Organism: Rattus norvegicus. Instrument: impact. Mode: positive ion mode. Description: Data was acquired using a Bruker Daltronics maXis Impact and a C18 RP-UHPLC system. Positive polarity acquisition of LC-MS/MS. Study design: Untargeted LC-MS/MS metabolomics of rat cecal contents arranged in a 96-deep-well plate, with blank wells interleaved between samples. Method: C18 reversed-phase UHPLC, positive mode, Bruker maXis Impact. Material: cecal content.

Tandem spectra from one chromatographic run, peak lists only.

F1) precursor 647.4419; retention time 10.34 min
[
* 644.420,100
* 115.074,90
* 117.090,89
* 563.369,74
* 644.083,74
* 621.407,74
* 447.285,73
* 644.756,72
* 175.130,62
* 433.273,61
* 549.353,60
* 391.225,60
* 313.195,56
* 89.058,55
* 375.229,54
* 389.245,52
* 505.327,49
* 419.250,48
]

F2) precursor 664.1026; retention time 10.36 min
[
* 664.102,100
* 447.285,10
* 117.090,9
* 175.132,8
* 563.366,8
* 551.334,7
* 377.206,6
* 403.246,6
* 389.244,6
* 177.109,6
* 491.313,6
* 490.306,6
* 461.280,6
* 505.326,6
* 157.118,5
* 374.222,5
* 435.250,5
* 432.270,5
]

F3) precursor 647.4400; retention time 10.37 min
[
* 117.088,100
* 175.130,87
* 447.284,66
* 621.404,65
* 157.120,53
* 505.327,52
* 389.244,45
* 89.058,42
* 233.170,41
* 99.079,39
* 388.236,38
* 87.042,38
* 439.270,36
* 623.389,35
* 133.084,34
* 115.073,33
* 507.298,32
* 468.291,32
]

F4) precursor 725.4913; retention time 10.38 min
[
* 117.089,100
* 722.803,66
* 722.140,62
* 133.083,60
* 87.044,57
* 722.464,55
* 175.128,52
* 157.120,49
* 115.073,45
* 363.194,44
* 233.173,43
* 695.449,43
* 709.461,40
* 723.140,35
* 405.241,32
* 419.257,32
* 477.293,31
* 391.217,29
]

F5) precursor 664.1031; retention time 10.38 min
[
* 664.102,100
* 117.089,12
* 389.244,11
* 621.413,10
* 505.325,9
* 151.083,8
* 380.243,8
* 175.131,8
* 563.369,8
* 447.285,7
* 461.283,7
* 432.265,6
* 374.218,6
* 403.240,6
* 377.207,5
* 133.083,5
* 99.077,5
* 233.173,5
]

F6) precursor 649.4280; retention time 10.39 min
[
* 649.428,100
* 117.089,13
* 447.284,10
* 389.243,10
* 621.406,9
* 505.326,9
* 647.422,6
* 391.227,6
* 563.371,6
* 133.084,6
* 380.242,6
* 439.270,5
* 623.389,5
* 381.234,5
* 89.058,5
* 157.118,5
* 99.080,5
* 449.262,5
]

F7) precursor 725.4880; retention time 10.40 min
[
* 722.469,100
* 117.088,94
* 157.121,85
* 722.131,79
* 175.130,75
* 99.078,72
* 721.798,69
* 115.073,65
* 177.109,56
* 133.084,52
* 722.797,45
* 233.171,45
* 89.057,40
* 87.044,40
* 637.403,37
* 347.202,34
* 447.277,33
* 651.420,33
]

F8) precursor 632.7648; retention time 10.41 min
[
* 447.285,100
* 117.088,85
* 621.405,73
* 389.243,54
* 505.328,46
* 361.214,45
* 405.237,39
* 563.361,38
* 463.277,36
* 157.121,36
* 521.318,35
* 375.231,34
* 87.042,32
* 448.289,31
* 491.308,30
* 446.281,29
* 579.351,29
* 81.031,27
]

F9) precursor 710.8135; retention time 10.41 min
[
* 117.089,100
* 707.457,70
* 707.791,67
* 175.128,48
* 708.131,40
* 157.120,39
* 133.084,37
* 115.073,37
* 99.078,32
* 695.439,32
* 708.454,31
* 651.419,31
* 89.059,31
* 151.081,31
* 477.298,30
* 505.317,27
* 667.413,27
* 179.115,26
]

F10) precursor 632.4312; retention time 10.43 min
[
* 117.088,100
* 447.285,89
* 175.130,75
* 505.325,68
* 389.245,64
* 99.078,59
* 405.239,59
* 621.406,52
* 521.318,49
* 579.364,47
* 629.413,46
* 563.364,46
* 233.173,44
* 409.266,40
* 593.377,40
* 463.277,38
* 433.272,37
* 504.316,37
]

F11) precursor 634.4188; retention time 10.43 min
[
* 634.417,100
* 117.089,6
* 447.286,5
* 389.245,5
* 563.366,5
* 505.327,5
* 621.405,4
* 175.129,4
* 405.238,4
* 115.072,4
* 99.079,3
* 463.277,3
* 446.275,3
* 347.199,3
* 433.270,3
* 133.083,3
* 417.258,3
* 108.083,3
]

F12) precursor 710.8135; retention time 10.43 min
[
* 175.129,100
* 707.459,92
* 707.788,83
* 708.130,73
* 157.120,71
* 99.079,69
* 117.088,67
* 133.083,65
* 233.170,52
* 115.074,47
* 535.338,43
* 89.058,43
* 477.296,42
* 681.435,41
* 417.259,40
* 667.410,39
* 707.124,37
* 347.199,36
]

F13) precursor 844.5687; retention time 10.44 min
[
* 844.570,100
* 563.366,8
* 505.328,8
* 621.407,8
* 389.243,7
* 447.283,7
* 117.089,6
* 737.489,6
* 679.450,6
* 175.131,6
* 186.121,6
* 157.101,5
* 795.534,5
* 233.171,5
* 157.120,4
* 215.143,3
* 506.330,3
* 790.516,3
]

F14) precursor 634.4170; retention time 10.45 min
[
* 634.417,100
* 563.367,6
* 389.243,6
* 447.285,6
* 117.088,6
* 505.320,5
* 621.409,4
* 417.259,4
* 157.121,4
* 475.299,4
* 405.241,4
* 175.132,4
* 463.279,4
* 446.280,3
* 622.409,3
* 533.335,3
* 233.172,3
* 99.079,3
]

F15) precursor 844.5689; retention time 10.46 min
[
* 844.569,100
* 563.367,9
* 447.286,9
* 505.327,7
* 621.407,7
* 117.088,7
* 175.130,6
* 679.448,6
* 737.491,6
* 389.244,6
* 186.122,5
* 795.528,5
* 157.101,5
* 233.172,4
* 215.143,3
* 157.119,3
* 790.510,3
* 99.078,3
]

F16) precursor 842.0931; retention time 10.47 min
[
* 117.090,100
* 175.130,99
* 505.325,97
* 447.286,94
* 563.368,94
* 621.406,93
* 679.447,81
* 737.489,76
* 389.246,73
* 233.172,53
* 157.101,53
* 186.121,52
* 795.527,50
* 115.073,43
* 99.079,41
* 680.451,40
* 157.117,39
* 448.288,39
]

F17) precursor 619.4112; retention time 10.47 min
[
* 619.406,100
* 539.995,33
* 477.980,16
* 558.005,11
* 393.963,7
* 447.284,6
* 389.243,6
* 563.361,5
* 117.089,5
* 175.131,5
* 475.983,5
* 419.252,5
* 455.978,4
* 505.327,4
* 593.378,4
* 395.246,4
* 477.301,4
* 108.083,4
]

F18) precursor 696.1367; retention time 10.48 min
[
* 117.090,100
* 692.781,75
* 693.118,70
* 175.131,65
* 157.122,65
* 177.111,49
* 693.447,47
* 87.043,45
* 681.427,42
* 99.078,41
* 433.272,40
* 89.058,39
* 190.899,39
* 133.083,37
* 505.328,37
* 381.231,37
* 115.072,35
* 621.406,34
]

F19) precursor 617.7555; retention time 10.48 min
[
* 539.995,100
* 615.567,58
* 447.284,47
* 389.245,42
* 477.981,40
* 175.130,35
* 558.004,33
* 117.089,32
* 563.366,30
* 419.252,29
* 505.324,29
* 593.378,26
* 455.975,25
* 424.265,24
* 157.120,21
* 99.080,19
* 475.983,19
* 453.280,17
]

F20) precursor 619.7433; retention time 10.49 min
[
* 619.742,100
* 539.997,30
* 477.979,11
* 558.006,10
* 475.982,7
* 389.244,7
* 393.964,6
* 447.284,6
* 117.089,6
* 413.970,6
* 593.376,5
* 455.979,5
* 535.335,4
* 175.130,4
* 482.305,4
* 415.965,4
* 505.321,4
* 157.120,3
]

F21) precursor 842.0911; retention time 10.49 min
[
* 447.284,100
* 563.368,90
* 679.447,88
* 175.131,87
* 621.409,86
* 505.324,79
* 117.089,73
* 186.121,59
* 389.243,58
* 233.170,57
* 157.119,54
* 737.491,52
* 790.514,52
* 795.533,46
* 790.178,40
* 157.103,38
* 564.370,37
* 115.073,35
]

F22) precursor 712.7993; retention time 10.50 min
[
* 712.797,100
* 117.089,11
* 447.270,9
* 505.312,8
* 99.079,8
* 175.131,7
* 389.239,6
* 621.406,6
* 476.285,5
* 133.085,5
* 563.359,5
* 697.423,5
* 679.443,5
* 87.042,4
* 177.109,4
* 186.120,4
* 461.285,4
* 467.301,4
]

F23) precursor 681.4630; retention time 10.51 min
[
* 117.089,100
* 678.443,92
* 678.105,70
* 678.781,59
* 679.446,58
* 99.078,42
* 447.282,38
* 175.131,36
* 463.279,36
* 419.258,35
* 115.074,35
* 133.083,34
* 637.402,33
* 424.267,32
* 491.307,31
* 549.351,31
* 395.246,31
* 477.294,29
]

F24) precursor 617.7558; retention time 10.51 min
[
* 539.996,100
* 615.571,55
* 477.980,46
* 447.287,43
* 558.005,36
* 389.245,33
* 117.089,31
* 361.214,29
* 505.329,28
* 419.260,28
* 453.291,25
* 482.312,25
* 535.332,24
* 175.131,23
* 563.365,21
* 393.967,20
* 475.986,20
* 424.268,18
]

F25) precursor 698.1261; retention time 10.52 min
[
* 698.124,100
* 117.089,12
* 563.368,9
* 175.131,8
* 447.286,7
* 505.328,6
* 389.245,6
* 87.043,6
* 99.079,5
* 621.405,5
* 371.236,5
* 177.110,5
* 409.259,5
* 679.452,5
* 157.121,5
* 396.237,4
* 190.900,4
* 433.268,4
]

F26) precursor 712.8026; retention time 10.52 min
[
* 712.799,100
* 447.275,14
* 621.405,13
* 563.362,11
* 175.131,11
* 117.087,10
* 99.080,9
* 505.317,9
* 389.237,8
* 679.443,7
* 476.288,7
* 534.329,7
* 115.073,6
* 409.255,6
* 418.247,6
* 133.082,6
* 581.340,5
* 349.178,5
]

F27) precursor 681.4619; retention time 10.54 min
[
* 117.089,100
* 679.445,93
* 447.283,71
* 621.407,67
* 157.118,66
* 99.079,63
* 133.084,62
* 175.129,57
* 432.262,57
* 505.323,57
* 108.085,54
* 678.437,53
* 433.269,52
* 435.246,48
* 563.363,47
* 115.072,44
* 389.245,43
* 190.899,42
]

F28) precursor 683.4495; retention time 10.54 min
[
* 683.448,100
* 447.285,8
* 117.088,8
* 175.130,7
* 461.281,7
* 433.272,6
* 115.073,5
* 190.897,5
* 133.085,5
* 99.080,5
* 621.405,5
* 389.247,5
* 177.112,4
* 87.042,4
* 403.240,4
* 435.246,4
* 505.325,4
* 419.262,4
]

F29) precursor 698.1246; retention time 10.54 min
[
* 698.123,100
* 447.284,11
* 117.089,9
* 175.131,8
* 157.120,7
* 679.443,6
* 563.365,6
* 505.325,6
* 389.242,6
* 190.899,6
* 99.077,5
* 454.272,5
* 409.261,5
* 363.193,5
* 233.171,5
* 483.296,5
* 186.121,4
* 367.211,4
]

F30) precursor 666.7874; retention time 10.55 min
[
* 663.767,100
* 175.131,65
* 663.436,64
* 117.088,61
* 664.100,55
* 491.309,50
* 157.119,48
* 651.408,43
* 563.367,41
* 664.436,41
* 133.084,39
* 115.072,38
* 621.408,37
* 447.284,34
* 505.332,34
* 477.298,34
* 391.225,33
* 99.079,33
]

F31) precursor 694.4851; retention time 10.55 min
[
* 692.114,100
* 692.446,93
* 117.088,81
* 692.778,71
* 175.130,65
* 447.283,48
* 389.243,47
* 679.446,38
* 233.171,38
* 157.120,35
* 653.399,35
* 563.369,35
* 190.898,35
* 621.409,34
* 505.324,34
* 99.078,33
* 483.298,28
* 409.259,26
]

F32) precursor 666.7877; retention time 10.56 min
[
* 117.089,100
* 175.129,75
* 663.767,69
* 115.073,61
* 157.121,57
* 87.042,53
* 663.432,49
* 233.172,48
* 505.328,48
* 449.259,46
* 424.262,42
* 651.418,42
* 391.221,41
* 664.102,41
* 563.367,39
* 593.374,39
* 664.431,39
* 389.242,38
]

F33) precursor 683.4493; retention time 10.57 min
[
* 683.448,100
* 389.242,8
* 447.282,8
* 505.326,7
* 117.089,7
* 679.448,7
* 563.365,6
* 175.130,6
* 432.261,6
* 621.406,5
* 490.304,5
* 409.261,5
* 667.410,5
* 461.282,5
* 377.206,5
* 403.240,4
* 680.455,4
* 519.330,4
]

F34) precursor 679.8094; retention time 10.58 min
[
* 677.438,100
* 677.770,90
* 175.130,71
* 117.089,67
* 447.281,56
* 389.243,54
* 678.104,53
* 563.369,49
* 233.171,47
* 621.412,45
* 99.078,44
* 505.323,43
* 432.262,40
* 519.320,37
* 87.041,34
* 157.118,34
* 435.247,32
* 403.245,31
]

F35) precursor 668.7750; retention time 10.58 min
[
* 668.772,100
* 117.089,10
* 447.284,8
* 175.129,5
* 505.322,5
* 563.362,5
* 389.244,5
* 621.404,5
* 133.084,5
* 446.276,5
* 177.110,4
* 409.261,4
* 115.074,4
* 549.346,4
* 439.272,4
* 405.238,4
* 449.264,4
* 433.265,4
]

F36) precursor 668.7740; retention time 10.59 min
[
* 668.773,100
* 117.088,10
* 447.286,8
* 389.244,8
* 175.130,7
* 563.366,6
* 621.405,6
* 439.271,6
* 99.078,4
* 409.262,4
* 665.441,4
* 417.253,4
* 623.389,4
* 115.072,4
* 89.057,4
* 565.347,4
* 449.263,4
* 186.120,4
]

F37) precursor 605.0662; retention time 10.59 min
[
* 605.065,100
* 563.368,5
* 603.395,5
* 117.089,5
* 447.284,4
* 433.270,4
* 402.251,4
* 389.243,4
* 505.326,4
* 491.306,3
* 375.231,3
* 157.119,3
* 460.291,3
* 549.351,3
* 233.169,3
* 115.073,2
* 380.242,2
* 175.130,2
]

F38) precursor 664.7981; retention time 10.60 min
[
* 117.089,100
* 175.130,83
* 505.323,67
* 621.408,55
* 389.243,55
* 447.285,54
* 663.097,52
* 233.170,49
* 99.078,44
* 439.268,44
* 449.260,41
* 563.362,40
* 115.073,38
* 157.118,38
* 491.308,38
* 662.763,38
* 607.387,36
* 507.307,36
]

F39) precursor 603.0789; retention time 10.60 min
[
* 505.325,100
* 601.520,70
* 563.363,67
* 447.283,67
* 389.245,63
* 433.267,63
* 175.131,58
* 402.251,55
* 117.088,46
* 115.073,44
* 375.225,41
* 491.317,41
* 157.119,41
* 467.299,39
* 380.237,39
* 564.368,38
* 445.271,33
* 549.352,33
]

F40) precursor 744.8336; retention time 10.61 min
[
* 741.811,100
* 117.088,90
* 741.476,79
* 133.086,54
* 175.129,43
* 87.042,41
* 157.119,38
* 741.147,35
* 115.072,34
* 233.175,34
* 475.295,33
* 99.079,29
* 151.082,28
* 468.292,28
* 396.239,27
* 535.333,26
* 742.488,26
* 483.292,26
]

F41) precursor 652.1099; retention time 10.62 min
[
* 117.089,100
* 175.130,84
* 447.283,75
* 389.241,74
* 649.424,67
* 563.368,62
* 648.755,60
* 405.240,58
* 649.088,55
* 505.324,52
* 157.120,51
* 621.403,49
* 87.043,49
* 99.078,47
* 375.228,44
* 521.319,41
* 446.276,40
* 549.351,40
]

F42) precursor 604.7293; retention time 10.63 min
[
* 604.730,100
* 447.284,6
* 505.321,5
* 431.273,5
* 389.242,4
* 491.312,4
* 563.365,4
* 518.339,3
* 375.228,3
* 157.099,3
* 489.310,3
* 117.089,3
* 433.267,3
* 175.129,2
* 549.351,2
* 313.197,2
* 438.278,2
* 601.523,2
]

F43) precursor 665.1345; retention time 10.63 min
[
* 447.284,100
* 117.088,97
* 505.328,86
* 662.763,75
* 663.423,68
* 175.130,67
* 391.221,56
* 389.243,55
* 157.121,54
* 439.269,47
* 621.406,47
* 99.079,47
* 468.291,47
* 410.251,46
* 663.093,43
* 563.365,42
* 497.309,41
* 433.268,40
]

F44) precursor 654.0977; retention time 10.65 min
[
* 654.097,100
* 389.242,10
* 117.088,8
* 447.283,8
* 475.296,7
* 405.237,6
* 157.119,6
* 505.319,6
* 417.259,6
* 563.367,6
* 637.396,5
* 621.404,5
* 446.278,5
* 438.278,5
* 433.270,5
* 175.131,5
* 463.276,5
* 99.078,4
]

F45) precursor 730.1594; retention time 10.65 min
[
* 117.090,100
* 727.133,82
* 726.801,81
* 726.454,70
* 175.131,62
* 133.083,60
* 99.080,59
* 157.119,57
* 727.476,40
* 447.281,36
* 89.057,34
* 233.170,34
* 439.267,33
* 361.210,32
* 115.073,32
* 405.240,31
* 463.281,31
* 391.220,30
]

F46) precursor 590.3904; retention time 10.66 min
[
* 590.389,100
* 587.538,27
* 588.541,16
* 447.283,8
* 117.088,7
* 505.321,6
* 563.361,5
* 438.283,4
* 310.306,4
* 389.240,3
* 496.322,3
* 496.821,3
* 409.259,3
* 380.242,3
* 327.331,3
* 409.759,2
* 448.287,2
* 587.439,2
]

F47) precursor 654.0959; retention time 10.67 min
[
* 654.096,100
* 447.284,9
* 389.244,8
* 117.090,7
* 563.365,7
* 99.077,6
* 505.326,6
* 405.237,6
* 637.399,5
* 621.403,5
* 579.358,5
* 409.256,5
* 388.237,4
* 475.295,4
* 463.273,4
* 446.279,4
* 521.314,4
* 504.313,4
]

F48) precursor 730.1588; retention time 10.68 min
[
* 117.088,100
* 726.800,68
* 175.129,68
* 726.463,67
* 727.135,64
* 133.083,62
* 447.279,59
* 233.171,48
* 87.042,47
* 99.078,46
* 89.058,43
* 115.073,43
* 727.471,40
* 679.437,35
* 563.366,32
* 157.117,31
* 186.121,29
* 505.322,28
]

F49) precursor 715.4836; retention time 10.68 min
[
* 712.126,100
* 117.088,94
* 712.461,88
* 712.792,61
* 87.042,53
* 175.130,50
* 453.282,41
* 417.257,38
* 99.079,38
* 157.120,37
* 115.072,37
* 419.258,37
* 388.237,36
* 637.395,36
* 713.125,36
* 681.421,36
* 505.324,35
* 535.341,35
]

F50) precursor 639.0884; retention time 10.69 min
[
* 639.088,100
* 117.088,6
* 447.286,5
* 563.365,5
* 453.284,5
* 389.243,5
* 361.213,4
* 419.252,4
* 175.131,4
* 505.320,4
* 477.295,3
* 621.400,3
* 482.303,3
* 593.369,3
* 115.072,3
* 482.810,3
* 424.265,3
* 380.241,2
]

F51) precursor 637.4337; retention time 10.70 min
[
* 117.089,100
* 447.282,93
* 389.241,73
* 505.325,73
* 175.130,72
* 563.366,69
* 419.251,67
* 621.405,67
* 535.334,53
* 593.374,51
* 395.243,51
* 634.408,50
* 424.265,49
* 477.294,48
* 453.287,44
* 482.305,43
* 361.208,41
* 157.120,39
]

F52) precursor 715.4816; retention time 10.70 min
[
* 117.089,100
* 712.463,69
* 175.129,61
* 233.169,47
* 712.125,46
* 99.078,44
* 679.451,40
* 115.072,39
* 712.795,34
* 133.083,34
* 468.288,33
* 477.290,28
* 709.450,28
* 432.263,28
* 157.117,27
* 389.241,25
* 395.245,25
* 711.439,24
]

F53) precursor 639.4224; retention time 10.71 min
[
* 639.420,100
* 447.282,8
* 621.405,7
* 505.321,6
* 117.088,6
* 389.241,6
* 409.258,5
* 448.288,4
* 453.285,4
* 563.364,4
* 419.253,4
* 593.371,4
* 535.333,4
* 482.304,4
* 87.042,3
* 438.279,3
* 477.299,3
* 622.408,3
]

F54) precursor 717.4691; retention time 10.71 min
[
* 717.466,100
* 175.129,8
* 117.089,8
* 87.042,6
* 133.082,6
* 99.077,5
* 157.120,5
* 447.281,5
* 172.105,4
* 505.321,4
* 461.283,4
* 391.222,4
* 668.437,4
* 433.270,4
* 563.364,3
* 709.465,3
* 374.221,3
* 389.243,3
]

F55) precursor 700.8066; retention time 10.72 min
[
* 697.787,100
* 697.449,61
* 698.120,52
* 117.087,38
* 175.130,38
* 698.451,36
* 115.073,27
* 593.376,26
* 347.197,25
* 157.121,24
* 99.078,23
* 361.213,23
* 419.257,23
* 463.276,20
* 521.319,20
* 651.412,20
* 637.400,20
* 695.444,20
]

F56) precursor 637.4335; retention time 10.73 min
[
* 447.285,100
* 117.088,92
* 563.360,88
* 593.373,82
* 389.243,80
* 419.252,76
* 505.323,67
* 621.403,67
* 233.170,65
* 453.286,61
* 175.129,55
* 424.266,53
* 477.294,52
* 395.241,51
* 361.212,51
* 438.280,49
* 535.328,46
* 433.270,44
]

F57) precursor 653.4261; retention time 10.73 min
[
* 653.426,100
* 117.089,6
* 389.240,6
* 621.402,5
* 505.324,5
* 446.276,5
* 447.284,4
* 637.399,4
* 175.128,4
* 563.362,4
* 157.117,3
* 347.195,3
* 463.277,3
* 438.277,3
* 233.170,3
* 388.234,3
* 405.238,3
* 331.203,2
]

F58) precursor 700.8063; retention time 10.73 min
[
* 697.785,100
* 698.117,88
* 697.448,68
* 175.129,64
* 698.455,50
* 117.087,47
* 115.072,46
* 99.078,45
* 477.294,43
* 157.120,39
* 579.357,39
* 433.267,36
* 233.171,34
* 446.276,34
* 475.290,34
* 621.403,32
* 381.230,30
* 375.228,30
]

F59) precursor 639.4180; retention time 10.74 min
[
* 639.419,100
* 453.284,7
* 389.244,7
* 447.283,7
* 505.321,5
* 511.327,5
* 395.240,5
* 117.087,5
* 563.364,4
* 419.251,4
* 477.289,4
* 535.334,4
* 409.257,4
* 482.307,4
* 361.211,4
* 621.408,4
* 233.169,3
* 380.236,3
]

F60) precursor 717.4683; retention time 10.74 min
[
* 717.467,100
* 117.087,8
* 505.321,7
* 389.242,5
* 175.129,5
* 447.282,5
* 563.367,5
* 425.254,4
* 541.335,4
* 433.271,4
* 621.401,4
* 461.282,4
* 679.443,3
* 99.077,3
* 665.425,3
* 483.294,3
* 491.313,3
* 489.312,3
]

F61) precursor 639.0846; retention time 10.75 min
[
* 639.085,100
* 447.283,5
* 117.088,4
* 389.243,4
* 477.292,4
* 563.365,3
* 419.254,3
* 424.261,3
* 409.257,3
* 505.323,3
* 593.375,3
* 482.299,3
* 621.407,3
* 361.210,3
* 175.130,3
* 395.239,2
* 453.283,2
* 99.079,2
]

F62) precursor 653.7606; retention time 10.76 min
[
* 653.760,100
* 505.323,5
* 637.396,4
* 447.280,4
* 563.363,4
* 621.407,3
* 388.736,3
* 446.275,3
* 533.334,3
* 463.277,3
* 579.359,3
* 438.278,3
* 417.252,3
* 157.118,3
* 521.322,3
* 117.089,3
* 233.174,3
* 504.315,3
]

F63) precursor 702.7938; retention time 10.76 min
[
* 702.792,100
* 117.088,8
* 403.239,5
* 447.285,4
* 679.443,4
* 389.247,4
* 133.083,4
* 99.078,4
* 175.128,4
* 563.367,3
* 621.401,3
* 405.235,3
* 548.339,3
* 115.073,3
* 331.200,3
* 490.301,3
* 432.260,3
* 505.317,3
]

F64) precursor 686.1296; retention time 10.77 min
[
* 683.108,100
* 683.446,65
* 117.088,50
* 682.773,48
* 190.897,45
* 175.129,35
* 157.120,30
* 419.252,28
* 683.781,24
* 405.237,21
* 395.245,21
* 366.222,20
* 99.077,20
* 447.279,18
* 424.264,18
* 361.215,17
* 593.368,17
* 453.285,17
]

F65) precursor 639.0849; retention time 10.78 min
[
* 639.085,100
* 447.280,5
* 505.322,5
* 117.088,4
* 419.248,3
* 563.360,3
* 389.242,3
* 424.264,3
* 395.241,2
* 477.298,2
* 621.404,2
* 453.284,2
* 593.373,2
* 535.331,2
* 157.118,2
* 361.212,2
* 607.392,2
* 448.283,2
]

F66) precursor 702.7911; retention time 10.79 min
[
* 702.791,100
* 447.283,7
* 117.089,6
* 505.319,6
* 389.241,5
* 461.281,4
* 679.444,4
* 157.120,4
* 490.298,4
* 563.365,4
* 621.401,4
* 519.322,4
* 99.078,4
* 432.257,4
* 667.412,3
* 133.082,3
* 313.194,3
* 497.309,3
]

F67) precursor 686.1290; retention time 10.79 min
[
* 683.110,100
* 117.089,92
* 682.770,83
* 190.898,82
* 157.118,67
* 683.443,67
* 175.129,62
* 233.170,57
* 87.042,55
* 477.289,53
* 99.077,52
* 621.401,50
* 651.413,50
* 115.070,49
* 424.267,48
* 177.109,47
* 395.247,45
* 419.251,45
]

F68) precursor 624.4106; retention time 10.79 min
[
* 622.013,100
* 624.409,50
* 539.992,11
* 477.978,5
* 558.003,5
]

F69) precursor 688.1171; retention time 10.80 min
[
* 688.115,100
* 190.898,8
* 447.282,6
* 389.240,5
* 117.090,5
* 563.364,4
* 175.129,4
* 468.288,4
* 395.241,4
* 505.321,4
* 381.230,4
* 388.239,4
* 233.169,4
* 526.328,3
* 621.401,3
* 99.078,3
* 446.275,3
* 409.257,3
]

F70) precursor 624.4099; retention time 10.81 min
[
* 622.013,100
* 624.408,54
* 539.992,11
* 558.003,4
* 477.978,4
* 447.281,3
]

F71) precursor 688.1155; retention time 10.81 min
[
* 688.116,100
* 447.283,6
* 190.898,6
* 117.088,6
* 679.442,5
* 497.307,5
* 410.247,4
* 99.078,4
* 468.285,4
* 505.324,4
* 133.083,4
* 563.361,4
* 389.243,4
* 419.251,4
* 491.310,4
* 681.423,4
* 157.117,4
* 409.261,4
]

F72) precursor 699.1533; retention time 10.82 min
[
* 117.088,100
* 697.113,96
* 447.283,82
* 697.450,80
* 175.129,73
* 389.240,72
* 505.326,69
* 99.077,61
* 461.283,61
* 679.438,58
* 696.778,56
* 490.302,54
* 563.362,53
* 621.399,49
* 432.257,45
* 667.408,44
* 435.245,43
* 233.168,43
]

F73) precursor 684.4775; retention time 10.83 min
[
* 117.087,100
* 175.129,94
* 679.445,87
* 447.283,83
* 505.319,78
* 410.251,73
* 682.772,73
* 389.241,71
* 233.168,69
* 681.428,69
* 682.432,68
* 99.078,67
* 563.362,66
* 621.404,66
* 526.327,60
* 439.268,57
* 682.118,54
* 409.257,53
]

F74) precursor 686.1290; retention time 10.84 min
[
* 447.281,100
* 117.088,86
* 175.129,75
* 389.240,61
* 233.169,61
* 679.441,59
* 410.252,59
* 505.321,58
* 681.422,57
* 468.291,55
* 190.897,55
* 433.266,51
* 621.406,49
* 682.778,49
* 683.106,48
* 563.363,48
* 99.078,44
* 391.219,43
]
